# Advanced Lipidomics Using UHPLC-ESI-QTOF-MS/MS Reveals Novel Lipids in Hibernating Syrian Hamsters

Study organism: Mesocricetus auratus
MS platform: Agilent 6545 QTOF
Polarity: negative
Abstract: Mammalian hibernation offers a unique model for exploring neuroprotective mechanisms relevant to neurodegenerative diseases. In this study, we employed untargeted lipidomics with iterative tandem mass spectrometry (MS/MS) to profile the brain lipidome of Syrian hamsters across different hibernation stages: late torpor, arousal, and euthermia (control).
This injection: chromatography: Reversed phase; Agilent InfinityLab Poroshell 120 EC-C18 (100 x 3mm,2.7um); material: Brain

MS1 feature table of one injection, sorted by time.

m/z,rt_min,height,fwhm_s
878.685,12.35,1.4e3,3
779.634,12.35,1.2e3,10
551.022,12.35,1.0e3,7
732.625,12.35,8.9e2,4
902.728,12.35,8.7e2,3
905.702,12.35,8.5e2,3
892.638,12.35,6.7e2,4
866.623,12.37,2.9e3,4
810.637,12.37,2.9e3,4
890.688,12.37,1.8e3,4
948.626,12.37,1.3e3,4
758.607,12.37,1.3e3,4
914.729,12.37,9.9e2,4
876.723,12.37,9.4e2,5
1038.789,12.37,8.4e2,2
892.686,12.37,7.3e2,4
1030.627,12.37,6.7e2,4
814.631,12.37,6.4e2,4
621.581,12.37,6.1e2,13
845.671,12.37,6.1e2,4
640.561,12.38,8.4e2,5
917.704,12.38,7.8e2,4
353.202,12.38,5.9e2,12
957.723,12.38,7.3e2,4
641.528,12.39,1.5e3,5
1016.803,12.39,1.1e3,3
639.556,12.39,1.4e3,5
667.543,12.39,1.2e3,4
626.587,12.41,2.8e3,3
642.531,12.41,9.1e2,4
643.527,12.41,8.5e2,3
544.508,12.41,7.5e2,3
309.279,12.41,9.8e2,5
886.733,12.41,8.5e2,3
889.697,12.41,6.8e2,16
988.772,12.43,1.7e3,3
433.318,12.43,6.7e2,13
659.537,12.43,2.2e3,3
722.665,12.44,1.2e3,3
898.734,12.44,9.4e2,3
1014.788,12.44,1.0e3,4
772.655,12.44,6.3e2,5
687.552,12.45,1.7e3,4
1138.801,12.45,1.1e3,3
551.009,12.45,1.0e3,12
337.311,12.45,6.2e2,4
493.338,12.45,1.0e3,34
899.736,12.45,6.0e2,2
699.626,12.46,9.7e2,3
766.691,12.46,9.5e2,5
1080.820,12.46,7.1e2,4
101.061,12.46,6.4e2,5
938.757,12.46,2.0e3,3
692.655,12.46,1.9e3,3
693.479,12.46,9.4e2,56
696.650,12.47,3.5e3,3
964.772,12.47,2.1e3,3
738.653,12.47,9.4e2,5
788.639,12.47,5.9e2,3
483.305,12.47,7.0e2,7
624.569,12.47,6.1e2,5
966.787,12.48,3.6e3,3
990.788,12.48,1.9e3,3
794.656,12.48,9.4e2,11
1018.818,12.48,7.0e2,5
1054.803,12.48,6.1e2,3
718.589,12.48,2.5e3,143
737.639,12.48,1.7e3,2
746.641,12.48,1.2e3,4
740.676,12.48,2.8e3,3
773.661,12.48,1.2e3,4
702.615,12.48,1.0e3,3
824.658,12.48,9.9e2,5
861.660,12.48,8.6e2,3
668.631,12.48,6.3e2,3
885.702,12.49,2.1e3,3
856.723,12.49,1.7e3,3
648.629,12.49,1.4e3,3
808.611,12.49,8.1e2,3
668.644,12.49,7.3e2,2
716.629,12.49,6.4e2,4
762.622,12.49,3.7e3,3
633.016,12.49,9.5e2,15
741.636,12.49,6.2e2,4
892.700,12.49,6.2e2,4
781.587,12.50,1.1e3,6
743.651,12.50,9.7e2,5
341.199,12.50,6.4e2,33
859.687,12.50,2.5e3,3
798.637,12.50,9.0e2,5
278.186,12.50,8.2e2,48
770.684,12.50,7.6e2,5
649.632,12.50,6.8e2,2
774.664,12.50,5.9e2,8
982.995,12.50,1.7e3,50
862.662,12.50,1.1e3,3
447.270,12.50,9.7e2,36
742.681,12.50,7.3e2,2
501.241,12.50,7.1e2,43
828.648,12.51,1.1e3,4
